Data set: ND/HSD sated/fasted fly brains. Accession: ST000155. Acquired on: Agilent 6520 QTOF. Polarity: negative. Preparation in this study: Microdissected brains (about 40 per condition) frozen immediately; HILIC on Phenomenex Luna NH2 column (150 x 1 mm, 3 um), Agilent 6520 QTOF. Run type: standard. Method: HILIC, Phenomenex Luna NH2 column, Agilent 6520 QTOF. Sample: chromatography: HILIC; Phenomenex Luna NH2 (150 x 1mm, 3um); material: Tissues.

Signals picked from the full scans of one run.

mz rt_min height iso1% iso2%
173.077 7.92 5.2e2 - -
313.181 7.93 1.1e3 - -
112.985 7.95 9.0e2 - -
150.937 7.95 7.3e2 - -
250.978 7.95 5.7e2 - -
312.899 7.95 5.1e2 - -
196.906 7.97 6.6e2 - -
212.071 7.97 5.6e2 - -
156.987 7.97 5.4e2 - -
1034.984 7.98 7.8e2 - -
807.991 8.00 1.1e3 - -
274.880 8.00 6.3e2 - -
605.998 8.02 9.7e2 - -
969.003 8.02 7.5e2 - -
963.004 8.02 5.9e2 - -
1036.040 8.02 5.2e2 - -
211.924 8.02 5.0e2 - -
263.046 8.05 7.3e2 - -
233.045 8.07 8.7e2 - -
855.973 8.07 5.4e2 - -
341.028 8.07 5.3e2 - -
253.022 8.08 9.0e2 - -
727.994 8.08 5.6e2 - -
186.973 8.10 1.1e3 - -
271.163 8.12 6.6e2 - -
272.881 8.12 6.0e2 - -
115.074 8.13 1.0e3 - -
366.886 8.13 9.3e2 - -
706.995 8.17 8.2e2 - -
212.916 8.17 7.3e2 - -
968.992 8.17 5.5e2 - -
254.902 8.17 5.0e2 - -
327.015 8.18 6.4e2 - -
138.938 8.18 6.1e2 - -
1036.054 8.18 5.4e2 - -
271.087 8.20 5.8e2 - -
290.904 8.20 5.0e2 - -
225.079 8.20 4.9e2 - -
214.912 8.22 9.7e2 - -
196.903 8.22 7.1e2 - -
268.899 8.22 5.5e2 - -
275.104 8.23 6.2e2 - -
233.044 8.25 1.2e3 - -
263.044 8.25 1.0e3 - -
150.940 8.27 9.0e2 - -
330.981 8.27 6.7e2 - -
287.911 8.28 1.1e3 - -
1042.033 8.28 6.5e2 - -
423.094 8.28 5.0e2 - -
287.913 8.30 9.8e2 - -
168.962 8.30 6.4e2 - -
248.045 8.30 5.0e2 - -
173.077 8.30 4.9e2 - -
293.892 8.32 9.4e2 - -
256.237 8.32 7.9e2 - -
284.266 8.32 5.1e2 - -
258.921 8.33 1.2e3 - -
209.933 8.33 9.9e2 - -
261.056 8.33 9.8e2 - -
794.013 8.33 5.0e2 - -
253.020 8.35 1.1e3 - -
192.070 8.35 5.6e2 - -
241.219 8.37 5.5e2 - -
94.980 8.37 5.3e2 - -
293.174 8.37 5.1e2 - -
286.101 8.43 7.2e2 - -
176.929 8.43 6.9e2 - -
176.980 8.43 6.7e2 - -
212.075 8.45 7.0e2 - -
293.889 8.45 6.6e2 - -
727.991 8.45 5.6e2 - -
225.080 8.45 5.4e2 - -
908.052 8.45 5.0e2 - -
158.126 8.48 1.0e3 - -
194.937 8.50 9.9e2 - -
339.035 8.50 7.2e2 - -
120.036 8.52 1.0e3 - -
284.267 8.52 6.4e2 - -
257.154 8.52 6.1e2 - -
327.015 8.52 5.7e2 - -
173.117 8.52 5.5e2 - -
254.905 8.53 6.0e2 - -
272.881 8.53 5.2e2 - -
388.816 8.55 5.6e2 - -
417.073 8.55 5.4e2 - -
199.169 8.57 8.8e2 - -
138.939 8.57 6.9e2 - -
386.817 8.57 6.6e2 - -
116.997 8.57 5.0e2 - -
212.912 8.58 8.4e2 - -
280.989 8.58 5.7e2 - -
341.027 8.60 6.1e2 - -
969.001 8.62 5.8e2 - -
881.023 8.62 5.6e2 - -
227.200 8.63 9.8e2 - -
126.904 8.63 5.9e2 - -
192.069 8.63 5.5e2 - -
175.162 8.63 5.2e2 - -
248.044 8.65 5.3e2 - -
274.056 8.65 5.3e2 - -
